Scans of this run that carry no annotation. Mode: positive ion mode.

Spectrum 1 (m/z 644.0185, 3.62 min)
moz=109.084 height=4 / moz=136.062 height=4 / moz=155.008 height=4 / moz=162.052 height=4 / moz=171.027 height=4 / moz=187.079 height=4 / moz=226.114 height=4 / moz=246.985 height=4 / moz=262.962 height=6 / moz=277.155 height=4
moz=296.126 height=4 / moz=297.755 height=4 / moz=344.169 height=6 / moz=373.970 height=6 / moz=389.954 height=4 / moz=421.359 height=4 / moz=422.012 height=6 / moz=457.256 height=4 / moz=469.266 height=6 / moz=485.676 height=4
moz=492.135 height=4 / moz=582.025 height=4 / moz=595.978 height=4 / moz=602.027 height=17 / moz=640.998 height=27 / moz=641.493 height=7 / moz=641.541 height=4 / moz=644.011 height=100

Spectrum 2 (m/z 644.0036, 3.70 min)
moz=130.067 height=4 / moz=174.875 height=4 / moz=175.131 height=6 / moz=177.136 height=4 / moz=180.098 height=4 / moz=215.073 height=4 / moz=218.072 height=4 / moz=220.034 height=5 / moz=305.210 height=7 / moz=329.010 height=4
moz=341.151 height=5 / moz=346.131 height=4 / moz=349.085 height=5 / moz=382.927 height=4 / moz=444.169 height=5 / moz=455.995 height=4 / moz=500.233 height=6 / moz=558.631 height=5 / moz=562.009 height=4 / moz=581.997 height=7
moz=590.432 height=4 / moz=602.011 height=16 / moz=604.099 height=4 / moz=622.025 height=5 / moz=641.009 height=29 / moz=642.295 height=4 / moz=642.334 height=4 / moz=644.010 height=100

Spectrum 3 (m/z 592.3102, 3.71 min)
moz=126.091 height=2 / moz=152.072 height=2 / moz=166.087 height=14 / moz=178.086 height=2 / moz=180.103 height=6 / moz=211.126 height=2 / moz=212.131 height=3 / moz=213.140 height=3 / moz=226.146 height=3 / moz=271.142 height=3
moz=272.153 height=3 / moz=285.161 height=11 / moz=303.171 height=4 / moz=343.164 height=10 / moz=344.173 height=20 / moz=345.181 height=100 / moz=346.181 height=9 / moz=470.265 height=93 / moz=471.267 height=16 / moz=472.272 height=2

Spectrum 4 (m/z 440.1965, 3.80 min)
moz=117.032 height=9 / moz=118.037 height=9 / moz=133.100 height=9 / moz=136.075 height=7 / moz=137.056 height=15 / moz=144.905 height=11 / moz=145.023 height=22 / moz=177.052 height=100 / moz=201.052 height=10 / moz=216.100 height=8
moz=216.135 height=10 / moz=219.043 height=7 / moz=220.033 height=7 / moz=220.078 height=7 / moz=235.071 height=7 / moz=249.119 height=7 / moz=256.061 height=11 / moz=265.162 height=21 / moz=266.134 height=7 / moz=272.966 height=7
moz=291.078 height=9 / moz=323.093 height=17 / moz=369.668 height=7 / moz=370.077 height=9 / moz=373.215 height=13 / moz=387.111 height=13 / moz=401.716 height=10 / moz=423.253 height=9

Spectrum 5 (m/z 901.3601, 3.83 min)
moz=177.054 height=10 / moz=272.061 height=7 / moz=294.889 height=10 / moz=350.029 height=8 / moz=410.928 height=8 / moz=423.060 height=11 / moz=431.357 height=8 / moz=433.166 height=8 / moz=441.194 height=8 / moz=485.162 height=7
moz=504.517 height=7 / moz=522.002 height=8 / moz=528.185 height=7 / moz=542.467 height=9 / moz=548.254 height=10 / moz=564.168 height=7 / moz=564.372 height=7 / moz=583.132 height=7 / moz=592.586 height=8 / moz=596.201 height=9
moz=636.255 height=7 / moz=637.211 height=8 / moz=677.290 height=7 / moz=738.094 height=7 / moz=892.177 height=9 / moz=894.760 height=7 / moz=899.406 height=8 / moz=901.365 height=100

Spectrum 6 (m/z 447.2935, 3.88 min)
moz=109.081 height=8 / moz=126.095 height=15 / moz=131.048 height=8 / moz=135.010 height=8 / moz=155.043 height=8 / moz=180.104 height=9 / moz=187.143 height=9 / moz=189.854 height=9 / moz=207.049 height=8 / moz=227.999 height=8
moz=245.168 height=13 / moz=271.156 height=8 / moz=272.209 height=8 / moz=305.149 height=9 / moz=332.224 height=10 / moz=335.079 height=9 / moz=362.925 height=9 / moz=380.999 height=9 / moz=382.008 height=11 / moz=391.878 height=8
moz=397.968 height=9 / moz=409.192 height=9 / moz=420.003 height=9 / moz=438.272 height=9 / moz=445.176 height=8 / moz=445.248 height=14 / moz=445.321 height=14 / moz=447.288 height=100

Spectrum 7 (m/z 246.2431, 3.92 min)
moz=106.086 height=10 / moz=124.084 height=8 / moz=134.058 height=9 / moz=149.067 height=11 / moz=178.904 height=6 / moz=186.798 height=11 / moz=187.057 height=8 / moz=189.062 height=8 / moz=195.023 height=9 / moz=200.000 height=6
moz=224.132 height=12 / moz=228.237 height=13 / moz=231.057 height=12 / moz=231.136 height=9 / moz=233.151 height=17 / moz=236.103 height=9 / moz=240.065 height=10 / moz=246.245 height=100

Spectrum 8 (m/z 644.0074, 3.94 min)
moz=115.093 height=3 / moz=141.079 height=3 / moz=212.130 height=3 / moz=226.025 height=4 / moz=286.162 height=3 / moz=301.107 height=3 / moz=303.157 height=3 / moz=319.170 height=4 / moz=345.174 height=4 / moz=391.171 height=3
moz=399.182 height=3 / moz=447.698 height=3 / moz=451.244 height=3 / moz=468.250 height=5 / moz=469.252 height=13 / moz=470.221 height=3 / moz=472.750 height=3 / moz=475.081 height=3 / moz=594.335 height=5 / moz=595.355 height=3
moz=597.167 height=3 / moz=602.016 height=3 / moz=612.256 height=4 / moz=640.376 height=5 / moz=640.991 height=13 / moz=641.386 height=4 / moz=641.508 height=3 / moz=644.011 height=100

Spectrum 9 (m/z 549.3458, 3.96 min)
moz=107.087 height=9 / moz=122.099 height=7 / moz=142.015 height=7 / moz=158.107 height=7 / moz=196.097 height=8 / moz=198.122 height=7 / moz=200.863 height=7 / moz=210.113 height=11 / moz=219.047 height=7 / moz=224.123 height=7
moz=225.137 height=9 / moz=227.152 height=7 / moz=239.145 height=11 / moz=243.120 height=9 / moz=285.162 height=9 / moz=299.178 height=67 / moz=299.714 height=9 / moz=300.184 height=100 / moz=301.195 height=18 / moz=381.665 height=7
moz=386.984 height=10 / moz=424.253 height=11 / moz=425.256 height=11 / moz=426.292 height=11 / moz=494.001 height=12 / moz=525.126 height=7 / moz=547.282 height=7 / moz=549.342 height=87

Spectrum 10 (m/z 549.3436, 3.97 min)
moz=107.090 height=3 / moz=118.003 height=3 / moz=137.055 height=2 / moz=177.054 height=2 / moz=196.007 height=2 / moz=198.115 height=2 / moz=212.132 height=2 / moz=226.143 height=3 / moz=232.010 height=2 / moz=240.163 height=3
moz=269.078 height=2 / moz=271.102 height=2 / moz=271.143 height=3 / moz=285.149 height=2 / moz=299.175 height=38 / moz=300.182 height=51 / moz=301.184 height=12 / moz=302.185 height=3 / moz=303.203 height=2 / moz=365.257 height=3
moz=424.258 height=6 / moz=425.268 height=7 / moz=426.275 height=2 / moz=495.593 height=2 / moz=528.234 height=2 / moz=531.275 height=2 / moz=547.323 height=5 / moz=549.344 height=100

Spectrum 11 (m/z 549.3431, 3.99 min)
moz=95.085 height=2 / moz=147.047 height=2 / moz=164.076 height=3 / moz=165.073 height=2 / moz=177.060 height=2 / moz=197.105 height=2 / moz=212.131 height=2 / moz=218.219 height=2 / moz=225.137 height=7 / moz=226.149 height=3
moz=227.150 height=3 / moz=239.151 height=2 / moz=241.171 height=5 / moz=271.148 height=5 / moz=283.146 height=2 / moz=285.162 height=2 / moz=299.175 height=45 / moz=300.106 height=2 / moz=300.182 height=60 / moz=301.185 height=10
moz=302.190 height=4 / moz=353.219 height=2 / moz=380.091 height=2 / moz=424.254 height=4 / moz=425.268 height=9 / moz=426.263 height=2 / moz=547.345 height=4 / moz=549.344 height=100

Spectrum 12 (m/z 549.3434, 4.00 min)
moz=120.081 height=1 / moz=136.076 height=2 / moz=137.045 height=2 / moz=145.032 height=1 / moz=211.128 height=2 / moz=224.133 height=2 / moz=225.135 height=4 / moz=226.145 height=4 / moz=227.147 height=4 / moz=241.171 height=3
moz=270.143 height=1 / moz=271.142 height=4 / moz=299.176 height=34 / moz=300.183 height=48 / moz=301.128 height=2 / moz=301.154 height=2 / moz=301.186 height=11 / moz=322.191 height=1 / moz=337.099 height=1 / moz=349.158 height=2
moz=424.256 height=7 / moz=425.264 height=14 / moz=440.098 height=2 / moz=460.167 height=1 / moz=532.085 height=1 / moz=547.250 height=2 / moz=547.331 height=3 / moz=549.344 height=100

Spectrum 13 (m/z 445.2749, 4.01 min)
moz=97.065 height=11 / moz=126.091 height=16 / moz=127.039 height=10 / moz=137.059 height=30 / moz=138.074 height=10 / moz=143.085 height=8 / moz=166.071 height=10 / moz=167.093 height=9 / moz=177.052 height=13 / moz=256.167 height=9
moz=257.961 height=9 / moz=265.046 height=11 / moz=283.951 height=16 / moz=291.054 height=8 / moz=296.100 height=8 / moz=298.151 height=12 / moz=299.101 height=9 / moz=308.065 height=14 / moz=310.065 height=9 / moz=317.114 height=9
moz=326.976 height=10 / moz=330.366 height=16 / moz=333.185 height=11 / moz=375.146 height=9 / moz=380.032 height=8 / moz=414.016 height=9 / moz=443.211 height=16 / moz=445.278 height=100

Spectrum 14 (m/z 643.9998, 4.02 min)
moz=86.096 height=20 / moz=147.043 height=37 / moz=161.003 height=17 / moz=236.086 height=19 / moz=271.139 height=17 / moz=274.948 height=22 / moz=321.013 height=17 / moz=331.195 height=19 / moz=331.218 height=25 / moz=332.375 height=19
moz=407.284 height=22 / moz=424.069 height=19 / moz=439.191 height=21 / moz=455.965 height=17 / moz=467.000 height=17 / moz=502.177 height=17 / moz=520.234 height=17 / moz=564.992 height=18 / moz=594.327 height=100 / moz=595.340 height=61
moz=602.024 height=35 / moz=622.759 height=22 / moz=640.384 height=41 / moz=641.005 height=32 / moz=641.385 height=19 / moz=641.449 height=17 / moz=641.492 height=44 / moz=642.297 height=25

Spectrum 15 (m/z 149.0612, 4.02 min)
moz=105.031 height=14 / moz=122.023 height=12 / moz=128.016 height=6 / moz=130.006 height=9 / moz=130.088 height=17 / moz=144.982 height=11 / moz=149.061 height=100

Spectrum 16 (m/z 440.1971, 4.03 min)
moz=120.082 height=4 / moz=130.064 height=4 / moz=137.058 height=6 / moz=145.027 height=12 / moz=160.042 height=5 / moz=177.056 height=100 / moz=178.062 height=6 / moz=194.088 height=5 / moz=196.027 height=4 / moz=211.129 height=6
moz=237.154 height=5 / moz=241.021 height=6 / moz=264.142 height=4 / moz=271.045 height=5 / moz=282.132 height=4 / moz=288.112 height=5 / moz=291.062 height=5 / moz=291.083 height=5 / moz=297.167 height=4 / moz=298.113 height=6
moz=300.191 height=5 / moz=323.083 height=7 / moz=325.104 height=7 / moz=347.242 height=4 / moz=351.080 height=9 / moz=353.309 height=4 / moz=354.189 height=5 / moz=421.348 height=5

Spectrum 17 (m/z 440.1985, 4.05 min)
moz=107.077 height=6 / moz=115.075 height=10 / moz=130.068 height=12 / moz=138.063 height=8 / moz=145.027 height=7 / moz=149.068 height=6 / moz=151.116 height=8 / moz=177.055 height=100 / moz=178.063 height=14 / moz=180.091 height=6
moz=193.074 height=6 / moz=219.107 height=6 / moz=223.133 height=6 / moz=254.199 height=9 / moz=254.932 height=8 / moz=256.175 height=6 / moz=269.107 height=7 / moz=276.041 height=7 / moz=281.076 height=6 / moz=309.134 height=6
moz=313.193 height=6 / moz=319.052 height=7 / moz=344.187 height=7 / moz=351.088 height=19 / moz=353.978 height=6 / moz=388.271 height=8 / moz=413.209 height=10 / moz=438.309 height=10

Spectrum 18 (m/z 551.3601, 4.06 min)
moz=91.058 height=4 / moz=118.086 height=4 / moz=152.919 height=4 / moz=166.084 height=6 / moz=177.056 height=4 / moz=178.085 height=5 / moz=225.143 height=8 / moz=227.155 height=6 / moz=240.156 height=9 / moz=270.137 height=7
moz=271.146 height=8 / moz=286.169 height=8 / moz=299.175 height=92 / moz=300.183 height=100 / moz=301.191 height=35 / moz=313.217 height=4 / moz=313.248 height=5 / moz=357.128 height=4 / moz=424.252 height=6 / moz=425.270 height=25
moz=426.278 height=20 / moz=427.280 height=5 / moz=427.980 height=5 / moz=443.188 height=4 / moz=447.753 height=4 / moz=549.239 height=4 / moz=549.343 height=76 / moz=551.363 height=42

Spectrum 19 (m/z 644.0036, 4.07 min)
moz=125.980 height=6 / moz=145.089 height=6 / moz=179.012 height=7 / moz=201.057 height=6 / moz=230.063 height=8 / moz=263.161 height=6 / moz=265.170 height=8 / moz=279.032 height=6 / moz=285.095 height=8 / moz=310.137 height=6
moz=324.185 height=7 / moz=329.045 height=7 / moz=346.190 height=8 / moz=358.950 height=6 / moz=455.241 height=14 / moz=469.258 height=8 / moz=504.535 height=6 / moz=574.127 height=6 / moz=579.559 height=7 / moz=594.191 height=7
moz=602.028 height=7 / moz=628.726 height=7 / moz=640.896 height=7 / moz=640.993 height=9 / moz=641.343 height=8 / moz=641.513 height=9 / moz=642.011 height=7 / moz=644.013 height=100

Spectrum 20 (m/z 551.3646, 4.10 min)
moz=126.083 height=6 / moz=176.070 height=6 / moz=177.050 height=9 / moz=241.166 height=11 / moz=243.070 height=7 / moz=247.084 height=6 / moz=266.172 height=7 / moz=282.077 height=7 / moz=285.150 height=8 / moz=299.190 height=11
moz=300.182 height=26 / moz=301.191 height=43 / moz=302.197 height=12 / moz=303.196 height=6 / moz=307.150 height=6 / moz=332.961 height=6 / moz=340.793 height=6 / moz=354.910 height=6 / moz=425.800 height=7 / moz=426.276 height=49
moz=427.277 height=11 / moz=428.734 height=7 / moz=448.779 height=7 / moz=532.379 height=7 / moz=542.772 height=8 / moz=549.340 height=16 / moz=549.379 height=22 / moz=551.359 height=100

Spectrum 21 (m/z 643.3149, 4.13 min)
moz=145.025 height=21 / moz=166.088 height=19 / moz=181.041 height=23 / moz=205.095 height=20 / moz=210.057 height=35 / moz=248.978 height=20 / moz=265.147 height=38 / moz=267.162 height=28 / moz=335.145 height=37 / moz=344.162 height=34
moz=427.121 height=20 / moz=428.948 height=22 / moz=449.955 height=25 / moz=468.261 height=29 / moz=469.249 height=21 / moz=486.584 height=21 / moz=500.223 height=100 / moz=501.218 height=24 / moz=501.241 height=27 / moz=572.501 height=24
moz=593.327 height=20 / moz=594.345 height=28 / moz=622.042 height=19 / moz=639.394 height=20 / moz=640.259 height=22 / moz=640.387 height=37 / moz=640.990 height=29 / moz=643.323 height=65

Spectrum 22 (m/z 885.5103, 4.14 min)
moz=144.906 height=9 / moz=266.155 height=10 / moz=320.080 height=8 / moz=325.163 height=6 / moz=337.129 height=6 / moz=343.164 height=27 / moz=364.167 height=8 / moz=411.210 height=6 / moz=425.115 height=10 / moz=482.094 height=7
moz=500.739 height=7 / moz=509.254 height=8 / moz=510.259 height=14 / moz=580.639 height=8 / moz=597.820 height=6 / moz=633.331 height=7 / moz=633.755 height=7 / moz=635.219 height=7 / moz=635.338 height=15 / moz=636.345 height=6
moz=760.425 height=27 / moz=761.428 height=18 / moz=803.965 height=7 / moz=809.329 height=6 / moz=880.415 height=7 / moz=881.401 height=8 / moz=883.497 height=31 / moz=885.510 height=100

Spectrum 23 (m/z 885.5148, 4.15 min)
moz=145.034 height=7 / moz=177.057 height=14 / moz=343.164 height=28 / moz=351.090 height=11 / moz=352.077 height=6 / moz=354.911 height=8 / moz=390.211 height=6 / moz=458.207 height=8 / moz=468.246 height=11 / moz=508.223 height=6
moz=515.624 height=9 / moz=566.258 height=5 / moz=569.115 height=8 / moz=619.250 height=6 / moz=619.916 height=5 / moz=635.337 height=31 / moz=635.400 height=6 / moz=636.339 height=14 / moz=640.114 height=7 / moz=662.371 height=7
moz=760.427 height=37 / moz=761.438 height=14 / moz=864.334 height=6 / moz=874.880 height=6 / moz=881.395 height=9 / moz=882.364 height=10 / moz=883.501 height=8 / moz=885.512 height=100

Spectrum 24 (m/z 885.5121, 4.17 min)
moz=163.080 height=7 / moz=225.071 height=7 / moz=320.167 height=7 / moz=323.096 height=9 / moz=343.165 height=22 / moz=344.165 height=11 / moz=356.159 height=7 / moz=362.101 height=8 / moz=376.203 height=9 / moz=423.001 height=9
moz=453.033 height=7 / moz=501.291 height=9 / moz=509.277 height=8 / moz=510.264 height=13 / moz=596.349 height=10 / moz=604.600 height=7 / moz=617.317 height=8 / moz=635.341 height=45 / moz=636.395 height=7 / moz=748.563 height=7
moz=760.430 height=35 / moz=761.421 height=11 / moz=762.420 height=11 / moz=852.472 height=7 / moz=855.060 height=7 / moz=882.416 height=7 / moz=883.490 height=16 / moz=885.512 height=100

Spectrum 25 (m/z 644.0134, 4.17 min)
moz=115.960 height=9 / moz=126.090 height=8 / moz=134.871 height=8 / moz=145.033 height=8 / moz=179.098 height=10 / moz=273.160 height=8 / moz=298.103 height=8 / moz=299.141 height=8 / moz=302.112 height=8 / moz=316.110 height=8
moz=349.954 height=13 / moz=357.147 height=8 / moz=365.103 height=8 / moz=373.974 height=11 / moz=393.265 height=8 / moz=394.201 height=9 / moz=417.866 height=8 / moz=430.663 height=8 / moz=432.154 height=12 / moz=471.136 height=13
moz=492.464 height=11 / moz=518.011 height=8 / moz=531.663 height=13 / moz=540.724 height=10 / moz=550.123 height=9 / moz=593.843 height=10 / moz=641.529 height=11 / moz=644.008 height=100

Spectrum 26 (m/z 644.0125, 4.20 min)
moz=131.086 height=5 / moz=147.042 height=3 / moz=166.086 height=4 / moz=183.162 height=5 / moz=260.892 height=6 / moz=266.146 height=3 / moz=288.022 height=4 / moz=290.948 height=4 / moz=299.181 height=4 / moz=303.176 height=4
moz=337.083 height=5 / moz=350.942 height=4 / moz=351.087 height=6 / moz=364.242 height=5 / moz=406.112 height=4 / moz=407.978 height=4 / moz=438.769 height=4 / moz=505.692 height=3 / moz=519.107 height=4 / moz=539.247 height=5
moz=594.229 height=4 / moz=598.174 height=4 / moz=599.790 height=4 / moz=602.011 height=8 / moz=640.379 height=4 / moz=640.642 height=5 / moz=641.006 height=33 / moz=644.010 height=100

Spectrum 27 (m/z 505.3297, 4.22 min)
moz=107.084 height=16 / moz=116.070 height=18 / moz=140.989 height=11 / moz=141.072 height=10 / moz=174.095 height=12 / moz=184.074 height=14 / moz=189.127 height=11 / moz=218.057 height=9 / moz=226.106 height=11 / moz=249.179 height=10
moz=266.165 height=16 / moz=272.925 height=9 / moz=297.777 height=9 / moz=297.933 height=12 / moz=310.011 height=10 / moz=315.115 height=9 / moz=330.667 height=17 / moz=337.670 height=9 / moz=346.818 height=10 / moz=351.992 height=11
moz=378.256 height=9 / moz=407.691 height=11 / moz=453.928 height=10 / moz=456.671 height=9 / moz=475.736 height=11 / moz=486.998 height=10 / moz=503.303 height=16 / moz=505.329 height=100

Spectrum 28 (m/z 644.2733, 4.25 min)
moz=176.082 height=14 / moz=177.052 height=100 / moz=178.056 height=16 / moz=192.894 height=13 / moz=201.068 height=13 / moz=205.018 height=13 / moz=227.038 height=13 / moz=230.137 height=14 / moz=261.124 height=14 / moz=263.056 height=14
moz=269.943 height=18 / moz=291.162 height=14 / moz=308.067 height=14 / moz=309.949 height=17 / moz=412.068 height=14 / moz=417.206 height=13 / moz=434.497 height=15 / moz=459.987 height=14 / moz=469.197 height=15 / moz=476.656 height=17
moz=535.669 height=17 / moz=562.731 height=13 / moz=580.247 height=13 / moz=602.010 height=23 / moz=617.954 height=23 / moz=641.021 height=20 / moz=641.376 height=15 / moz=641.625 height=18

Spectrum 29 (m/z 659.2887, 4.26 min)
moz=117.027 height=9 / moz=145.029 height=28 / moz=146.029 height=10 / moz=177.055 height=100 / moz=178.056 height=9 / moz=179.059 height=11 / moz=201.055 height=16 / moz=238.110 height=8 / moz=246.198 height=7 / moz=248.122 height=11
moz=261.995 height=8 / moz=291.141 height=8 / moz=308.065 height=9 / moz=323.087 height=18 / moz=324.090 height=7 / moz=347.151 height=8 / moz=394.168 height=9 / moz=398.123 height=11 / moz=439.184 height=22 / moz=441.197 height=10
moz=454.203 height=7 / moz=458.174 height=8 / moz=568.172 height=9 / moz=599.290 height=7 / moz=615.182 height=8 / moz=641.513 height=8 / moz=645.236 height=8 / moz=657.388 height=10

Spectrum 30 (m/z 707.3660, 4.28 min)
moz=147.042 height=10 / moz=147.991 height=9 / moz=154.998 height=10 / moz=181.111 height=9 / moz=198.960 height=8 / moz=206.924 height=9 / moz=210.915 height=9 / moz=217.110 height=10 / moz=218.078 height=9 / moz=289.133 height=9
moz=290.099 height=8 / moz=337.149 height=8 / moz=415.190 height=9 / moz=469.199 height=11 / moz=526.282 height=11 / moz=583.303 height=12 / moz=594.552 height=12 / moz=622.057 height=12 / moz=643.958 height=10 / moz=644.010 height=100
moz=645.005 height=17 / moz=645.134 height=9 / moz=646.024 height=8 / moz=657.252 height=23 / moz=660.955 height=11 / moz=685.674 height=13 / moz=704.225 height=10 / moz=707.368 height=53

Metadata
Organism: Homo sapiens
Acquired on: impact
Preparation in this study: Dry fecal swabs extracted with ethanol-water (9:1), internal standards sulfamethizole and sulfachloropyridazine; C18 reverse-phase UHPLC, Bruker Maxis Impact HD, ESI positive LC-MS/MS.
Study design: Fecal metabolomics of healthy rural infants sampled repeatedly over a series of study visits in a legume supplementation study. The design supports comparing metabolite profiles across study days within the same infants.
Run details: extract: ethanol-water (9:1); time: day 24; clinical group: healthy; material: feces; method: C18 reverse phase, ESI positive, Maxis Impact HD
Dataset: Malawi Legume Study
